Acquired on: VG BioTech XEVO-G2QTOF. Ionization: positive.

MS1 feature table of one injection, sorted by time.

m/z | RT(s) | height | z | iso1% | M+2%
273.132 | 664 | 1.0e3 | - | - | -
184.136 | 664 | 6.0e2 | - | - | -
624.261 | 664 | 7.4e2 | - | - | -
624.281 | 664 | 5.5e2 | - | - | -
315.254 | 664 | 5.3e2 | - | - | -
591.262 | 665 | 8.0e2 | - | - | -
667.270 | 665 | 7.5e2 | - | - | -
273.129 | 665 | 9.1e2 | - | - | -
660.227 | 665 | 5.8e2 | - | - | -
660.234 | 665 | 5.0e2 | - | - | -
659.225 | 665 | 1.3e3 | - | - | -
667.279 | 665 | 8.6e2 | - | - | -
1280.495 | 666 | 5.5e2 | - | - | -
637.265 | 666 | 1.6e3 | - | - | -
1245.514 | 666 | 6.6e2 | - | - | -
654.251 | 666 | 6.1e2 | - | - | -
281.125 | 666 | 4.9e2 | - | - | -
273.132 | 666 | 8.7e2 | - | - | -
1280.505 | 666 | 7.1e2 | 1 | 47 | -
638.271 | 666 | 5.9e2 | - | - | -
654.263 | 666 | 1.1e3 | 1 | 34 | -
622.216 | 666 | 8.8e2 | - | - | -
687.268 | 666 | 6.6e2 | 1 | 42 | -
1257.522 | 666 | 6.4e2 | 1 | 36 | -
226.178 | 666 | 5.7e2 | - | - | -
1240.525 | 667 | 9.7e2 | - | - | -
636.253 | 667 | 5.3e2 | - | - | -
1279.488 | 667 | 6.5e2 | 1 | 75 | -
652.252 | 667 | 7.6e2 | - | - | -
685.250 | 667 | 4.9e2 | 1 | 35 | 45
153.137 | 667 | 4.8e2 | - | - | -
1271.534 | 667 | 5.3e2 | 1 | 71 | -
282.280 | 667 | 1.7e3 | 1 | 21 | -
654.292 | 667 | 1.7e3 | 1 | 25 | -
607.259 | 667 | 8.9e2 | - | - | -
1271.561 | 667 | 5.6e2 | 1 | 66 | 48
660.226 | 667 | 5.4e2 | - | - | -
605.266 | 667 | 4.9e2 | - | - | -
1230.581 | 668 | 1.1e3 | - | - | -
654.279 | 668 | 1.0e3 | - | - | -
612.266 | 668 | 5.8e2 | - | - | -
639.282 | 668 | 1.3e3 | 1 | 58 | -
659.229 | 668 | 1.3e3 | - | - | -
282.220 | 668 | 6.8e2 | - | - | -
654.267 | 668 | 5.4e2 | - | - | -
1243.525 | 669 | 8.4e2 | - | - | -
146.980 | 669 | 8.2e2 | - | - | -
612.276 | 669 | 7.3e2 | - | - | -
240.160 | 669 | 5.3e2 | - | - | -
184.131 | 669 | 8.1e2 | - | - | -
525.222 | 669 | 5.7e2 | - | - | -
207.159 | 669 | 4.9e2 | - | - | -
647.231 | 669 | 6.7e2 | 1 | 34 | -
639.261 | 669 | 5.8e2 | - | - | -
641.279 | 669 | 5.1e2 | - | - | -
225.170 | 670 | 8.5e2 | - | - | -
639.273 | 670 | 1.2e3 | - | - | -
599.408 | 670 | 7.4e2 | - | - | -
273.130 | 670 | 1.5e3 | - | - | -
225.167 | 670 | 5.6e2 | - | - | -
667.277 | 670 | 5.6e2 | - | - | -
1201.535 | 670 | 5.5e2 | 1 | 62 | 34
296.130 | 670 | 5.0e2 | - | - | -
1213.544 | 670 | 8.3e2 | - | - | -
607.271 | 670 | 5.0e2 | - | - | -
1223.486 | 670 | 5.0e2 | - | - | -
653.263 | 671 | 6.6e2 | 1 | 52 | -
659.271 | 671 | 5.9e2 | 1 | 39 | -
642.263 | 671 | 1.5e3 | 1 | 30 | -
667.270 | 671 | 8.1e2 | - | - | -
597.285 | 671 | 6.0e2 | - | - | -
1216.574 | 671 | 1.6e3 | - | - | -
631.231 | 671 | 1.4e3 | 1 | 37 | -
146.982 | 671 | 6.6e2 | - | - | -
610.259 | 671 | 8.8e2 | - | - | -
658.256 | 671 | 6.8e2 | - | - | -
273.134 | 671 | 8.7e2 | 1 | 19 | -
594.349 | 671 | 8.3e2 | - | - | -
271.270 | 671 | 6.4e2 | - | - | -
671.272 | 671 | 5.7e2 | - | - | -
1230.523 | 671 | 5.1e2 | 1 | 49 | -
669.255 | 671 | 5.0e2 | - | - | -
657.257 | 672 | 1.6e3 | - | - | -
626.266 | 672 | 9.8e2 | 1 | 32 | -
626.301 | 672 | 6.9e2 | 1 | 16 | -
639.250 | 672 | 6.0e2 | - | - | -
273.633 | 672 | 5.4e2 | - | - | -
1217.600 | 672 | 5.0e2 | - | - | -
607.255 | 672 | 1.0e3 | - | - | -
643.278 | 672 | 4.8e2 | - | - | -
607.267 | 672 | 4.8e2 | - | - | -
1184.545 | 672 | 5.0e2 | - | - | -
608.268 | 672 | 1.0e3 | - | - | -
657.266 | 672 | 1.5e3 | 1 | 41 | -
657.297 | 672 | 9.9e2 | - | - | -
656.277 | 672 | 8.6e2 | - | - | -
673.282 | 672 | 6.6e2 | 1 | 38 | -
642.274 | 673 | 6.3e2 | - | - | -
226.179 | 673 | 5.5e2 | - | - | -
632.240 | 673 | 5.3e2 | 1 | 56 | -
271.273 | 673 | 1.7e3 | - | - | -
657.286 | 673 | 1.5e3 | - | - | -
593.216 | 673 | 7.6e2 | - | - | -
662.247 | 673 | 7.2e2 | 1 | 33 | -
153.138 | 673 | 6.4e2 | - | - | -
632.230 | 673 | 6.0e2 | - | - | -
608.259 | 673 | 6.9e2 | - | - | -
240.155 | 673 | 5.7e2 | - | - | -
599.402 | 673 | 6.5e2 | - | - | -
658.294 | 673 | 5.4e2 | - | - | -
656.277 | 673 | 4.8e2 | - | - | -
600.412 | 673 | 5.6e2 | - | - | -
671.268 | 673 | 5.5e2 | - | - | -
225.166 | 674 | 8.2e2 | - | - | -
599.409 | 674 | 1.2e3 | - | - | -
207.157 | 674 | 5.3e2 | - | - | -
130.160 | 674 | 6.6e2 | - | - | -
143.127 | 674 | 8.8e2 | - | - | -
609.274 | 674 | 1.3e3 | - | - | -
226.181 | 674 | 6.8e2 | - | - | -
225.170 | 674 | 7.3e2 | - | - | -
181.120 | 674 | 5.5e2 | - | - | -
631.225 | 675 | 7.5e2 | - | - | -
637.255 | 675 | 9.2e2 | - | - | -
235.179 | 675 | 4.8e2 | - | - | -
299.198 | 675 | 5.9e2 | - | - | -
638.277 | 675 | 1.0e3 | - | - | -
146.980 | 676 | 7.4e2 | - | - | -
171.149 | 676 | 6.5e2 | - | - | -
631.234 | 676 | 6.2e2 | - | - | -
200.128 | 676 | 5.3e2 | - | - | -
640.272 | 676 | 6.5e2 | - | - | -
638.268 | 676 | 5.7e2 | - | - | -
245.114 | 676 | 5.4e2 | - | - | -
207.159 | 676 | 5.0e2 | - | - | -
609.280 | 676 | 7.1e2 | - | - | -
226.182 | 676 | 5.7e2 | - | - | -
169.086 | 676 | 5.5e2 | - | - | -
135.080 | 677 | 9.7e2 | - | - | -
240.159 | 677 | 5.7e2 | - | - | -
158.120 | 677 | 5.4e2 | - | - | -
384.348 | 677 | 1.0e3 | 1 | 34 | -
637.280 | 677 | 6.7e2 | - | - | -
200.124 | 677 | 5.0e2 | - | - | -
226.178 | 678 | 5.9e2 | - | - | -
339.347 | 678 | 5.3e2 | - | - | -
245.120 | 678 | 5.8e2 | - | - | -
135.082 | 678 | 7.4e2 | - | - | -
475.369 | 678 | 6.1e2 | - | - | -
289.140 | 678 | 5.1e2 | - | - | -
225.169 | 678 | 7.2e2 | - | - | -
531.345 | 678 | 1.1e3 | - | - | -
422.305 | 678 | 8.8e2 | - | - | -
599.417 | 678 | 1.2e3 | 1 | 26 | -
600.410 | 678 | 5.2e2 | - | - | -
505.291 | 679 | 9.8e2 | 1 | 24 | -
599.411 | 679 | 1.2e3 | - | - | -
102.127 | 679 | 1.2e3 | - | - | -
431.316 | 679 | 6.4e2 | 1 | 46 | -
207.160 | 679 | 5.0e2 | - | - | -
640.285 | 679 | 1.2e3 | - | - | -
662.248 | 679 | 1.1e3 | - | - | -
226.180 | 680 | 5.8e2 | - | - | -
181.121 | 680 | 5.3e2 | - | - | -
240.159 | 680 | 5.3e2 | - | - | -
143.125 | 680 | 7.6e2 | - | - | -
153.138 | 680 | 5.5e2 | - | - | -
104.107 | 680 | 8.9e2 | - | - | -
184.133 | 680 | 1.0e3 | 1 | 15 | -
171.149 | 680 | 5.6e2 | - | - | -
299.201 | 680 | 5.3e2 | - | - | -
532.331 | 681 | 8.3e2 | - | - | -
621.288 | 681 | 6.9e2 | - | - | -
871.561 | 681 | 4.9e2 | - | - | -
135.080 | 681 | 1.1e3 | 1 | 12 | -
625.275 | 681 | 8.2e2 | - | - | -
245.116 | 681 | 5.8e2 | - | - | -
594.273 | 681 | 8.2e2 | - | - | -
532.322 | 681 | 6.3e2 | - | - | -
200.128 | 681 | 6.8e2 | - | - | -
422.307 | 681 | 5.3e2 | - | - | -
130.158 | 682 | 5.1e2 | - | - | -
640.277 | 682 | 6.5e2 | - | - | -
526.228 | 682 | 6.5e2 | - | - | -
354.408 | 682 | 6.0e2 | - | - | -
646.241 | 683 | 9.1e2 | - | - | -
1252.506 | 683 | 7.6e2 | - | - | -
338.347 | 683 | 6.2e2 | - | - | -
1252.553 | 683 | 1.4e3 | - | - | -
641.289 | 683 | 7.9e2 | - | - | -
1253.558 | 683 | 1.1e3 | - | - | -
671.274 | 683 | 9.2e2 | - | - | -
611.296 | 683 | 6.6e2 | - | - | -
657.288 | 684 | 6.8e2 | 1 | 33 | -
1251.564 | 684 | 1.2e3 | - | - | -
638.276 | 684 | 1.5e3 | - | - | -
637.270 | 684 | 6.4e2 | - | - | -
694.279 | 684 | 7.7e2 | - | - | -
1261.565 | 684 | 5.0e2 | - | - | -
1217.592 | 684 | 8.2e2 | - | - | -
274.640 | 684 | 5.8e2 | - | - | -
607.586 | 684 | 9.1e2 | - | - | -
641.283 | 684 | 5.5e2 | - | - | -
608.232 | 684 | 1.3e3 | - | - | -
1229.579 | 684 | 7.8e2 | - | - | -
621.279 | 684 | 7.1e2 | - | - | -
1261.543 | 684 | 5.3e2 | - | - | -
671.269 | 685 | 8.8e2 | - | - | -
608.191 | 685 | 4.9e2 | - | - | -
673.286 | 685 | 9.0e2 | - | - | -
1229.555 | 685 | 6.9e2 | 1 | 55 | -
657.275 | 685 | 7.1e2 | - | - | -
653.275 | 685 | 5.3e2 | - | - | -
1217.600 | 685 | 6.3e2 | 1 | 24 | -
1253.506 | 685 | 5.8e2 | - | - | -
274.138 | 685 | 1.5e3 | 2 | 42 | -
621.273 | 685 | 8.1e2 | - | - | -
647.254 | 685 | 9.7e2 | 1 | 29 | -
354.409 | 685 | 5.3e2 | - | - | -
676.274 | 687 | 5.2e2 | - | - | -
610.295 | 687 | 9.4e2 | - | - | -
245.113 | 687 | 7.2e2 | - | - | -
338.339 | 687 | 5.0e2 | - | - | -
676.250 | 687 | 6.7e2 | - | - | -
184.133 | 688 | 5.9e2 | - | - | -
605.275 | 688 | 5.3e2 | - | - | -
622.274 | 688 | 4.9e2 | - | - | -
338.343 | 688 | 5.2e2 | - | - | -
636.291 | 688 | 5.6e2 | - | - | -
621.284 | 688 | 4.9e2 | - | - | -
646.256 | 688 | 1.4e3 | 1 | 30 | -
171.150 | 688 | 4.9e2 | - | - | -
245.116 | 688 | 7.5e2 | - | - | -
310.311 | 688 | 8.9e2 | - | - | -
143.125 | 689 | 8.8e2 | - | - | -
310.308 | 689 | 7.7e2 | - | - | -
652.278 | 689 | 4.9e2 | - | - | -
654.299 | 689 | 1.3e3 | - | - | -
281.286 | 689 | 5.0e2 | - | - | -
654.304 | 689 | 1.1e3 | - | - | -
579.260 | 689 | 1.0e3 | 1 | 36 | -
281.296 | 689 | 1.2e3 | - | - | -
284.295 | 689 | 6.6e2 | - | - | -
593.276 | 690 | 6.1e2 | - | - | -
167.035 | 690 | 7.5e2 | - | - | -
167.033 | 690 | 6.0e2 | - | - | -
617.218 | 690 | 5.4e2 | - | - | -
579.270 | 690 | 5.1e2 | - | - | -
985.636 | 690 | 6.3e2 | - | - | -
431.242 | 690 | 4.8e2 | - | - | -
606.294 | 690 | 9.9e2 | - | - | -
898.599 | 690 | 1.1e3 | 1 | 33 | -
606.276 | 690 | 5.6e2 | - | - | -
525.229 | 690 | 1.5e3 | - | - | -
279.159 | 690 | 7.5e2 | - | - | -
512.299 | 690 | 5.3e2 | 1 | 49 | -
430.243 | 691 | 1.1e3 | - | - | -
184.133 | 691 | 5.8e2 | 1 | 21 | -
942.617 | 691 | 1.1e3 | 1 | 44 | 15
942.623 | 691 | 1.1e3 | - | - | -
985.651 | 691 | 8.7e2 | - | - | -
104.107 | 691 | 7.4e2 | - | - | -
245.113 | 691 | 8.0e2 | - | - | -
289.141 | 691 | 5.0e2 | - | - | -
985.625 | 691 | 6.3e2 | - | - | -
512.307 | 691 | 5.7e2 | - | - | -
854.583 | 691 | 5.5e2 | - | - | -
898.585 | 691 | 8.8e2 | - | - | -
153.138 | 692 | 6.1e2 | - | - | -
898.611 | 692 | 8.2e2 | - | - | -
855.577 | 692 | 5.9e2 | 1 | 30 | -
766.517 | 692 | 9.3e2 | - | - | -
744.584 | 692 | 5.5e2 | - | - | -
338.343 | 692 | 5.0e2 | 1 | 27 | -
656.525 | 693 | 6.4e2 | - | - | -
354.410 | 693 | 5.2e2 | - | - | -
899.589 | 693 | 6.0e2 | - | - | -
744.594 | 693 | 6.2e2 | - | - | -
130.159 | 693 | 5.3e2 | - | - | -
722.498 | 693 | 8.5e2 | - | - | -
289.138 | 693 | 5.3e2 | - | - | -
678.462 | 694 | 7.9e2 | - | - | -
832.636 | 694 | 5.7e2 | - | - | -
855.567 | 694 | 7.2e2 | - | - | -
985.645 | 694 | 5.5e2 | - | - | -
645.241 | 694 | 5.1e2 | - | - | -
700.557 | 694 | 9.6e2 | - | - | -
634.433 | 694 | 8.4e2 | - | - | -
657.537 | 694 | 6.8e2 | - | - | -
512.303 | 694 | 6.2e2 | 2 | 49 | -
526.232 | 694 | 5.6e2 | - | - | -
766.532 | 694 | 9.1e2 | - | - | -
942.632 | 694 | 8.4e2 | - | - | -
635.438 | 694 | 5.8e2 | 1 | 15 | -
656.535 | 694 | 9.4e2 | - | - | -
429.235 | 694 | 6.3e2 | - | - | -
854.567 | 694 | 1.2e3 | - | - | -
788.602 | 694 | 5.3e2 | - | - | -
810.543 | 695 | 1.1e3 | - | - | -
722.489 | 695 | 1.1e3 | - | - | -
546.390 | 695 | 5.3e2 | - | - | -
568.480 | 695 | 6.5e2 | - | - | -
898.577 | 695 | 5.2e2 | - | - | -
612.507 | 695 | 1.1e3 | - | - | -
679.462 | 695 | 5.3e2 | - | - | -
898.605 | 695 | 1.1e3 | - | - | -
723.488 | 695 | 5.4e2 | - | - | -
545.382 | 696 | 1.5e3 | - | - | -
941.603 | 696 | 8.3e2 | - | - | -
766.508 | 696 | 7.5e2 | 1 | 45 | -
656.524 | 696 | 6.3e2 | - | - | -
590.412 | 696 | 7.8e2 | - | - | -
766.524 | 696 | 8.6e2 | - | - | -
634.440 | 696 | 8.0e2 | - | - | -
787.470 | 696 | 6.2e2 | - | - | -
788.612 | 696 | 5.2e2 | - | - | -
153.137 | 696 | 5.2e2 | - | - | -
898.589 | 696 | 7.8e2 | 1 | 49 | -
130.158 | 696 | 4.9e2 | - | - | -
759.407 | 696 | 5.1e2 | - | - | -
612.508 | 697 | 7.4e2 | - | - | -
289.141 | 697 | 6.2e2 | - | - | -
501.357 | 697 | 1.3e3 | 1 | 45 | -
787.461 | 697 | 6.9e2 | 1 | 28 | -
546.385 | 697 | 6.6e2 | - | - | -
608.299 | 697 | 1.1e3 | - | - | -
645.246 | 697 | 5.9e2 | - | - | -
524.458 | 697 | 6.0e2 | - | - | -
941.634 | 697 | 7.5e2 | - | - | -
457.328 | 697 | 1.0e3 | - | - | -
568.479 | 697 | 6.6e2 | - | - | -
854.584 | 698 | 6.2e2 | - | - | -
786.470 | 698 | 1.3e3 | - | - | -
413.303 | 698 | 8.9e2 | - | - | -
898.591 | 698 | 7.0e2 | - | - | -
677.451 | 698 | 1.5e3 | - | - | -
656.522 | 698 | 4.8e2 | - | - | -
130.160 | 698 | 5.1e2 | - | - | -
722.500 | 698 | 5.1e2 | - | - | -
289.142 | 698 | 7.9e2 | - | - | -
608.300 | 698 | 9.0e2 | - | - | -
490.293 | 699 | 4.9e2 | - | - | -
645.257 | 699 | 4.8e2 | - | - | -
589.422 | 699 | 6.7e2 | 1 | 33 | -
722.490 | 699 | 6.3e2 | - | - | -
589.401 | 699 | 6.0e2 | - | - | -
200.129 | 699 | 5.6e2 | 1 | 22 | -
146.980 | 699 | 5.8e2 | - | - | -
501.347 | 699 | 7.4e2 | - | - | -
608.297 | 700 | 6.5e2 | - | - | -
171.149 | 700 | 5.7e2 | - | - | -
854.579 | 700 | 6.5e2 | - | - | -
809.536 | 700 | 8.9e2 | - | - | -
143.126 | 700 | 7.8e2 | - | - | -
633.445 | 701 | 5.6e2 | - | - | -
941.618 | 701 | 7.8e2 | - | - | -
766.522 | 701 | 5.3e2 | - | - | -
104.109 | 701 | 5.0e2 | - | - | -
765.496 | 701 | 7.3e2 | 1 | 48 | -
589.412 | 701 | 5.2e2 | - | - | -
721.478 | 701 | 5.9e2 | - | - | -
633.435 | 701 | 5.9e2 | - | - | -
153.139 | 701 | 5.4e2 | - | - | -
245.117 | 701 | 8.3e2 | - | - | -
419.319 | 702 | 7.5e2 | 1 | 28 | -
765.507 | 702 | 7.4e2 | - | - | -
184.134 | 702 | 6.1e2 | - | - | -
104.107 | 702 | 7.4e2 | - | - | -
645.247 | 702 | 5.2e2 | - | - | -
457.271 | 702 | 6.1e2 | - | - | -
721.493 | 702 | 5.8e2 | - | - | -
526.227 | 702 | 6.0e2 | - | - | -
527.230 | 702 | 5.1e2 | - | - | -
854.559 | 702 | 4.8e2 | - | - | -
897.603 | 702 | 6.5e2 | 1 | 56 | -
349.178 | 703 | 6.0e2 | - | - | -
335.202 | 703 | 6.0e2 | - | - | -
419.314 | 703 | 7.2e2 | - | - | -
765.514 | 703 | 6.1e2 | - | - | -
853.556 | 704 | 6.3e2 | - | - | -
527.233 | 704 | 4.8e2 | - | - | -
897.586 | 705 | 5.1e2 | - | - | -
419.321 | 705 | 5.9e2 | - | - | -
607.307 | 705 | 5.9e2 | - | - | -
457.272 | 705 | 5.7e2 | - | - | -
130.159 | 705 | 6.5e2 | - | - | -
419.313 | 705 | 8.5e2 | - | - | -
367.186 | 705 | 5.1e2 | - | - | -
200.128 | 706 | 7.1e2 | - | - | -
457.277 | 706 | 4.8e2 | - | - | -
245.115 | 706 | 9.8e2 | - | - | -
289.142 | 706 | 6.0e2 | - | - | -
171.149 | 707 | 4.9e2 | - | - | -
184.133 | 707 | 5.3e2 | - | - | -
526.223 | 708 | 5.6e2 | - | - | -
225.168 | 709 | 5.0e2 | - | - | -
135.080 | 709 | 1.2e3 | - | - | -
335.199 | 709 | 5.3e2 | 1 | 21 | -
289.140 | 709 | 5.8e2 | - | - | -
354.408 | 709 | 5.3e2 | - | - | -
